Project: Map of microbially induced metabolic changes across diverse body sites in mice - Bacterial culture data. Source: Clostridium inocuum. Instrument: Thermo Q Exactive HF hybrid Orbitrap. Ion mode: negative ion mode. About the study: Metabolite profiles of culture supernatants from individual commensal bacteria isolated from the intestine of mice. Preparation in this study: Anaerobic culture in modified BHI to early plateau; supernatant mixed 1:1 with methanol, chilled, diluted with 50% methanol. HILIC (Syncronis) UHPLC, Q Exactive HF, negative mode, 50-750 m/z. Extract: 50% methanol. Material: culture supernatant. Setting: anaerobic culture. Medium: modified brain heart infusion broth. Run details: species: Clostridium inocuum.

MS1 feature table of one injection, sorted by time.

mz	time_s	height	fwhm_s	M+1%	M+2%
442.171	285	3.0e4	4	-	-
396.012	285	2.6e4	14	-	-
314.991	285	2.3e4	10	-	-
227.066	285	2.2e4	7	-	-
428.105	285	2.0e4	3	-	-
356.108	285	1.6e4	4	-	-
340.077	285	1.6e4	4	-	-
228.986	285	5.3e4	14	-	-
364.036	285	3.3e4	13	-	-
169.025	285	2.7e4	51	-	-
356.145	285	2.5e4	9	-	-
336.949	285	2.2e4	9	-	-
243.930	285	2.0e4	10	-	-
217.930	285	2.0e4	18	-	-
214.054	285	1.9e4	10	-	-
199.108	285	1.9e4	7	-	-
232.042	285	1.7e4	5	-	-
386.056	285	1.4e4	11	-	-
229.915	285	1.3e4	11	-	-
305.113	285	1.3e4	4	-	-
151.947	285	1.2e4	11	-	-
135.044	286	3.7e4	5	-	-
245.113	286	2.2e4	5	-	-
375.991	286	1.5e4	13	-	-
83.930	286	1.4e4	9	-	-
326.098	286	1.3e4	4	-	-
182.009	286	1.3e4	10	-	-
180.052	286	1.1e4	4	-	-
82.954	286	1.1e4	3	-	-
101.924	286	1.0e4	20	-	-
347.046	286	2.4e4	16	-	-
261.958	286	2.4e4	4	-	-
129.019	286	2.1e4	5	-	-
118.926	286	1.8e4	23	-	-
149.027	286	1.7e4	38	-	-
359.144	286	1.6e4	3	-	-
98.949	286	1.5e4	10	-	-
344.108	287	7.9e4	13	-	-
128.047	287	6.8e4	3	-	-
165.990	287	3.5e4	14	-	-
197.042	287	2.9e4	5	-	-
124.987	287	1.9e4	11	-	-
552.196	287	1.6e4	6	-	-
401.027	287	1.6e4	8	-	-
288.088	287	1.3e4	2	-	-
157.900	287	1.2e4	12	-	-
62.985	287	1.1e4	9	-	-
235.032	288	7.7e4	12	-	-
359.001	288	1.1e4	7	-	-
227.103	288	6.2e4	10	-	-
197.025	288	3.8e4	21	-	-
373.123	288	2.4e4	4	-	-
243.134	288	1.8e4	9	-	-
385.160	288	1.4e4	10	-	-
128.417	288	1.0e4	5	-	-
185.993	289	9.1e4	21	-	-
314.098	289	2.2e4	4	-	-
172.946	289	1.3e4	19	-	-
400.159	289	1.2e4	4	-	-
185.970	289	1.1e4	17	-	-
273.071	289	1.0e4	4	-	-
110.975	290	7.8e4	10	-	-
338.171	290	5.7e4	6	23	-
211.996	290	4.7e4	20	-	-
128.423	290	2.2e4	3	-	-
137.022	290	1.8e4	15	-	-
467.212	290	1.6e4	5	-	-
119.034	290	1.1e4	12	-	-
256.118	290	7.2e4	12	-	-
286.880	290	1.6e4	15	-	-
357.140	290	1.1e4	6	-	-
347.093	291	1.0e5	15	9	-
292.869	291	6.1e4	18	-	-
130.014	291	5.9e4	6	-	-
246.846	291	4.6e4	17	-	-
61.979	291	3.5e4	5	-	-
187.990	291	3.1e4	16	-	-
128.044	291	3.1e4	3	-	-
290.954	291	2.8e4	10	-	-
144.991	291	2.5e4	4	-	-
248.921	291	2.3e4	10	-	-
198.807	291	1.8e4	17	-	-
161.913	291	1.8e4	12	-	-
222.829	291	5.3e4	8	-	-
224.826	291	5.2e4	6	-	-
328.150	291	2.2e4	9	-	-
308.076	291	2.0e4	4	-	-
244.949	291	1.5e4	6	-	-
280.925	291	1.4e4	10	-	-
293.113	291	1.2e4	4	-	-
307.944	291	1.2e4	6	-	-
273.964	292	8.3e4	22	8	-
193.815	292	3.9e4	17	-	-
184.072	292	3.6e4	7	-	-
101.980	292	3.4e4	6	-	-
387.139	292	2.8e4	5	-	-
116.920	292	2.7e4	29	-	-
174.001	292	2.3e4	7	-	-
207.918	292	2.1e4	8	-	-
312.975	292	2.0e4	14	-	-
129.975	292	1.9e4	7	-	-
226.823	292	1.8e4	9	-	-
175.957	292	1.2e4	27	-	-
118.004	292	1.2e4	70	-	-
119.946	292	1.1e4	10	-	-
218.816	293	7.3e4	20	-	-
244.849	293	5.0e4	19	-	-
271.985	293	2.9e4	13	-	-
222.810	293	2.6e4	10	-	-
185.949	293	2.4e4	8	-	-
278.069	293	2.0e4	6	-	-
113.926	293	1.7e4	27	-	-
228.098	293	1.6e4	5	-	-
248.843	293	1.6e4	11	-	-
273.985	293	1.4e4	13	-	-
220.813	293	8.5e4	15	-	-
295.946	293	3.0e4	17	-	-
332.112	293	2.1e4	4	-	-
231.955	293	1.8e4	15	-	-
278.061	293	1.6e4	7	-	-
256.022	293	1.5e4	10	-	-
300.043	293	1.4e4	5	-	-
267.856	293	1.1e4	18	-	-
241.822	293	1.1e4	9	-	-
128.008	294	7.3e4	3	-	-
229.959	294	4.3e4	17	-	-
366.090	294	2.7e4	6	-	-
311.882	294	1.8e4	15	-	-
287.745	294	1.2e4	14	-	-
89.040	295	3.3e4	8	-	-
160.007	295	3.0e4	5	-	-
289.742	295	1.2e4	11	-	-
185.056	295	7.0e4	13	-	-
185.949	295	3.1e4	5	22	-
283.053	295	2.4e4	7	-	-
264.009	295	1.6e4	24	-	-
322.064	295	1.3e4	7	-	-
372.139	295	1.2e4	5	-	-
345.112	295	1.1e4	12	-	-
369.114	296	3.0e4	64	21	-
300.082	296	2.4e4	7	-	-
127.051	296	1.8e4	7	-	-
305.069	297	8.6e4	4	10	-
146.923	297	7.1e4	7	-	-
187.071	297	3.3e4	9	-	-
146.012	297	3.2e4	5	-	-
89.008	297	3.2e4	5	-	-
125.046	297	3.1e4	7	-	-
197.056	297	2.5e4	6	-	-
362.119	297	1.8e4	5	-	-
209.040	297	1.6e4	6	-	-
289.879	297	1.1e4	5	-	-
395.228	297	1.1e4	5	-	-
271.129	297	5.3e4	6	-	-
231.022	297	4.6e4	7	-	-
168.027	297	4.3e4	8	-	-
194.043	297	2.3e4	7	-	-
374.129	297	2.0e4	9	-	-
340.150	297	1.7e4	5	-	-
313.043	297	1.4e4	6	-	-
117.030	297	1.3e4	6	-	-
239.027	297	1.2e4	5	-	-
228.967	297	1.2e4	8	-	-
240.967	297	1.1e4	14	-	-
245.969	298	1.0e5	8	-	-
300.988	298	8.0e4	6	11	-
270.909	298	7.8e4	8	-	-
104.035	298	6.1e4	8	-	-
142.050	298	5.6e4	8	-	-
272.906	298	4.5e4	8	-	-
258.058	298	3.8e4	10	-	-
345.129	298	3.5e4	5	-	-
204.003	298	3.3e4	9	-	-
243.066	298	2.8e4	7	-	-
306.886	298	2.7e4	7	-	-
286.972	298	2.5e4	6	-	-
247.970	298	2.0e4	10	-	-
301.083	298	1.8e4	5	-	-
317.134	298	1.7e4	10	-	-
331.113	298	1.6e4	4	-	-
230.006	298	1.3e4	8	-	-
329.006	298	1.2e4	7	-	-
375.011	298	1.2e4	4	-	-
315.080	299	6.2e4	5	-	-
84.045	299	3.9e4	6	-	-
293.098	299	3.7e4	5	-	-
147.042	299	1.7e4	8	-	-
289.995	299	1.0e4	8	-	-
431.150	299	5.1e4	7	14	-
253.043	299	2.8e4	8	-	-
308.883	299	2.7e4	8	-	-
70.029	299	1.3e4	6	-	-
235.941	299	1.1e4	8	-	-
331.007	299	1.1e4	5	-	-
373.123	300	9.0e4	5	-	-
241.082	300	7.2e4	6	10	-
275.087	300	3.0e4	9	-	-
231.061	300	1.7e4	8	-	-
246.061	301	5.0e4	8	-	-
319.095	301	3.5e4	5	-	-
